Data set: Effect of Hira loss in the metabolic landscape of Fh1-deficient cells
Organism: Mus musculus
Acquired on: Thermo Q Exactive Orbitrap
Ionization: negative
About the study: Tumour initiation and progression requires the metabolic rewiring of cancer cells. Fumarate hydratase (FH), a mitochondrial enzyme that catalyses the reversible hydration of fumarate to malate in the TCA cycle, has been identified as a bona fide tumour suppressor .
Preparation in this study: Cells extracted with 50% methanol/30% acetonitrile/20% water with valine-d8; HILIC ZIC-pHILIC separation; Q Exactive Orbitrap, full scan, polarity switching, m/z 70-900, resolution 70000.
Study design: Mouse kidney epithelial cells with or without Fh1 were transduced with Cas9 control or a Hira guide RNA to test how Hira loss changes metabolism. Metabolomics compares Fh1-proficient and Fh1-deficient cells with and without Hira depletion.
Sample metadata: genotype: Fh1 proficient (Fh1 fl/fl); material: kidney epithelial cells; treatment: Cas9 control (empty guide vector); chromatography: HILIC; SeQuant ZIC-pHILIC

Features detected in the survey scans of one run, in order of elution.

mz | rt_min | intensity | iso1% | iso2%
154.037 | 6.66 | 8.5e5 | - | -
80.916 | 6.66 | 7.5e5 | - | -
127.026 | 6.66 | 1.3e5 | - | -
199.805 | 6.66 | 9.0e4 | - | -
212.024 | 6.68 | 1.5e5 | - | -
201.041 | 6.68 | 1.1e5 | - | -
258.057 | 6.68 | 1.1e5 | - | -
197.808 | 6.68 | 1.1e5 | - | -
174.829 | 6.68 | 9.5e4 | - | -
180.840 | 6.71 | 1.9e5 | - | -
181.062 | 6.71 | 1.6e5 | - | -
418.172 | 6.71 | 1.1e5 | - | -
256.060 | 6.73 | 3.4e5 | - | -
176.844 | 6.73 | 2.7e5 | - | -
141.067 | 6.73 | 1.7e5 | - | -
216.088 | 6.73 | 1.6e5 | - | -
178.840 | 6.73 | 1.4e5 | - | -
113.025 | 6.75 | 5.6e5 | - | -
85.029 | 6.75 | 3.6e5 | - | -
311.114 | 6.75 | 2.9e5 | - | -
363.972 | 6.75 | 9.8e4 | - | -
404.189 | 6.75 | 8.9e4 | - | -
457.146 | 6.77 | 3.3e5 | - | -
322.083 | 6.77 | 2.0e5 | - | -
323.080 | 6.79 | 7.1e5 | 14 | -
242.052 | 6.79 | 1.7e5 | - | -
461.161 | 6.79 | 1.6e5 | - | -
517.101 | 6.79 | 1.4e5 | - | -
178.844 | 6.81 | 2.4e5 | - | -
154.869 | 6.81 | 1.9e5 | - | -
472.083 | 6.81 | 1.5e5 | - | -
515.105 | 6.81 | 1.3e5 | - | -
316.141 | 6.81 | 9.3e4 | - | -
149.046 | 6.83 | 2.4e5 | - | -
548.062 | 6.83 | 1.9e5 | - | -
445.084 | 6.83 | 1.8e5 | - | -
295.008 | 6.83 | 1.3e5 | - | -
215.013 | 6.83 | 1.2e5 | - | -
307.085 | 6.83 | 1.1e5 | - | -
144.039 | 6.83 | 9.1e4 | - | -
506.061 | 6.83 | 8.6e4 | - | -
215.044 | 6.85 | 8.5e5 | - | -
215.025 | 6.85 | 8.4e5 | - | -
113.025 | 6.85 | 6.9e5 | - | -
71.014 | 6.85 | 3.7e5 | - | -
73.029 | 6.85 | 3.4e5 | - | -
215.047 | 6.85 | 3.1e5 | - | -
152.872 | 6.85 | 2.9e5 | - | -
217.021 | 6.85 | 2.3e5 | - | -
259.083 | 6.85 | 2.1e5 | - | -
214.949 | 6.85 | 1.7e5 | - | -
91.778 | 6.85 | 1.6e5 | - | -
242.104 | 6.85 | 1.5e5 | - | -
397.117 | 6.85 | 1.2e5 | - | -
554.159 | 6.85 | 1.1e5 | - | -
136.863 | 6.87 | 4.5e5 | - | -
168.837 | 6.87 | 2.6e5 | - | -
555.156 | 6.87 | 2.3e5 | 20 | -
403.083 | 6.87 | 1.9e5 | - | -
215.050 | 6.87 | 1.7e5 | - | -
125.025 | 6.87 | 1.4e5 | - | -
261.056 | 6.87 | 9.3e4 | - | -
470.084 | 6.89 | 3.1e5 | - | -
296.115 | 6.89 | 2.4e5 | - | -
327.109 | 6.89 | 1.3e5 | - | -
437.989 | 6.89 | 1.3e5 | - | -
217.016 | 6.89 | 9.6e4 | - | -
471.080 | 6.91 | 6.5e5 | - | -
245.044 | 6.91 | 6.5e5 | - | -
549.058 | 6.91 | 3.7e5 | 27 | -
293.011 | 6.91 | 3.0e5 | - | -
284.034 | 6.91 | 2.3e5 | - | -
162.041 | 6.91 | 1.9e5 | - | -
187.042 | 6.91 | 1.1e5 | - | -
421.009 | 6.91 | 9.2e4 | - | -
360.131 | 6.93 | 4.6e5 | 10 | -
141.003 | 6.93 | 1.8e5 | - | -
308.058 | 6.93 | 1.2e5 | - | -
215.042 | 6.94 | 6.1e5 | - | -
219.034 | 6.94 | 5.4e5 | - | -
217.019 | 6.94 | 3.0e5 | - | -
246.110 | 6.94 | 2.7e5 | - | -
422.160 | 6.94 | 2.0e5 | - | -
419.012 | 6.94 | 2.0e5 | - | -
507.057 | 6.94 | 1.6e5 | 30 | -
204.056 | 6.94 | 1.5e5 | - | -
285.035 | 6.94 | 1.5e5 | - | -
326.125 | 6.94 | 1.0e5 | - | -
275.000 | 6.94 | 1.0e5 | - | -
393.103 | 6.94 | 9.9e4 | - | -
318.011 | 6.96 | 8.1e5 | - | -
136.892 | 6.96 | 6.6e5 | - | -
205.053 | 6.96 | 5.7e5 | - | -
135.895 | 6.96 | 2.1e5 | - | -
80.917 | 6.96 | 1.9e5 | - | -
396.984 | 6.96 | 1.5e5 | - | -
279.099 | 6.96 | 1.4e5 | - | -
450.117 | 6.96 | 1.1e5 | - | -
360.012 | 6.98 | 1.0e6 | - | -
354.033 | 6.98 | 5.2e5 | 18 | -
438.985 | 6.98 | 3.6e5 | 37 | -
284.030 | 6.98 | 2.4e5 | - | -
285.027 | 6.98 | 1.6e5 | - | -
244.120 | 6.98 | 1.5e5 | - | -
392.159 | 6.98 | 1.4e5 | - | -
440.166 | 6.98 | 1.2e5 | - | -
194.906 | 6.98 | 1.1e5 | - | -
317.125 | 6.98 | 1.1e5 | - | -
203.023 | 6.98 | 1.1e5 | - | -
239.130 | 6.98 | 1.0e5 | - | -
240.033 | 6.98 | 8.7e4 | - | -
310.130 | 7.00 | 3.6e5 | - | -
247.041 | 7.00 | 2.0e5 | - | -
279.039 | 7.00 | 1.1e5 | - | -
369.120 | 7.00 | 9.1e4 | - | -
438.170 | 7.00 | 9.0e4 | - | -
329.153 | 7.02 | 3.7e5 | - | -
331.150 | 7.02 | 1.2e5 | - | -
391.155 | 7.04 | 7.1e5 | - | -
449.114 | 7.04 | 5.6e5 | - | -
383.123 | 7.04 | 4.6e5 | 19 | -
229.072 | 7.04 | 3.1e5 | - | -
241.030 | 7.04 | 2.7e5 | - | -
361.142 | 7.04 | 2.4e5 | - | -
136.033 | 7.04 | 2.1e5 | - | -
163.040 | 7.04 | 1.9e5 | - | -
325.156 | 7.04 | 1.1e5 | - | -
243.027 | 7.06 | 1.2e5 | - | -
387.005 | 7.06 | 1.0e5 | - | -
422.981 | 7.06 | 9.9e4 | - | -
314.140 | 7.06 | 9.7e4 | - | -
404.094 | 7.06 | 9.4e4 | - | -
119.050 | 7.06 | 9.3e4 | - | -
284.268 | 7.06 | 8.8e4 | - | -
92.928 | 7.08 | 8.2e5 | - | -
368.117 | 7.08 | 2.8e5 | - | -
240.023 | 7.08 | 2.6e5 | - | -
268.902 | 7.08 | 2.2e5 | - | -
168.078 | 7.08 | 1.9e5 | - | -
198.072 | 7.08 | 1.8e5 | - | -
232.094 | 7.08 | 1.6e5 | - | -
252.066 | 7.08 | 1.2e5 | - | -
299.114 | 7.08 | 1.1e5 | - | -
427.132 | 7.08 | 1.1e5 | - | -
198.061 | 7.08 | 9.3e4 | - | -
507.073 | 7.08 | 8.8e4 | - | -
441.082 | 7.08 | 8.7e4 | - | -
218.041 | 7.10 | 6.8e5 | - | -
238.026 | 7.10 | 5.9e5 | - | -
196.075 | 7.10 | 4.3e5 | - | -
306.077 | 7.10 | 3.9e5 | - | -
146.083 | 7.10 | 3.2e5 | - | -
226.109 | 7.10 | 3.2e5 | - | -
250.051 | 7.10 | 2.4e5 | - | -
451.111 | 7.10 | 2.2e5 | - | -
328.169 | 7.10 | 1.9e5 | - | -
130.957 | 7.10 | 1.4e5 | - | -
364.133 | 7.10 | 1.2e5 | - | -
316.981 | 7.10 | 1.1e5 | - | -
464.982 | 7.10 | 1.0e5 | - | -
182.071 | 7.10 | 9.7e4 | - | -
270.899 | 7.10 | 8.6e4 | - | -
288.910 | 7.12 | 1.1e6 | - | -
287.912 | 7.12 | 4.5e5 | 12 | 32
212.929 | 7.12 | 2.9e5 | - | -
245.115 | 7.12 | 2.8e5 | - | -
188.093 | 7.12 | 2.2e5 | - | -
154.948 | 7.12 | 2.2e5 | - | -
145.062 | 7.12 | 2.0e5 | - | -
273.102 | 7.12 | 1.7e5 | - | -
347.139 | 7.12 | 1.6e5 | - | -
234.922 | 7.12 | 1.2e5 | - | -
459.142 | 7.12 | 1.1e5 | - | -
259.131 | 7.12 | 1.1e5 | - | -
325.185 | 7.12 | 1.1e5 | - | -
201.089 | 7.12 | 1.0e5 | - | -
288.121 | 7.14 | 3.8e5 | - | -
239.004 | 7.14 | 3.2e5 | - | -
251.946 | 7.14 | 2.1e5 | - | -
233.925 | 7.14 | 1.5e5 | - | -
184.109 | 7.14 | 1.5e5 | - | -
335.903 | 7.14 | 1.3e5 | - | -
178.055 | 7.14 | 1.3e5 | - | -
180.075 | 7.14 | 1.2e5 | - | -
303.086 | 7.14 | 1.2e5 | - | -
380.906 | 7.14 | 1.2e5 | - | -
175.073 | 7.14 | 1.1e5 | - | -
238.008 | 7.14 | 9.7e4 | - | -
172.958 | 7.16 | 9.5e5 | - | -
364.890 | 7.16 | 1.9e5 | - | -
315.906 | 7.16 | 1.7e5 | - | -
390.887 | 7.16 | 1.5e5 | - | -
290.906 | 7.16 | 1.2e5 | - | -
290.089 | 7.16 | 1.2e5 | - | -
127.051 | 7.16 | 1.1e5 | - | -
272.055 | 7.16 | 8.6e4 | - | -
92.928 | 7.18 | 1.1e6 | - | -
119.035 | 7.18 | 9.9e5 | - | -
174.947 | 7.18 | 5.1e5 | - | -
331.920 | 7.18 | 3.6e5 | - | -
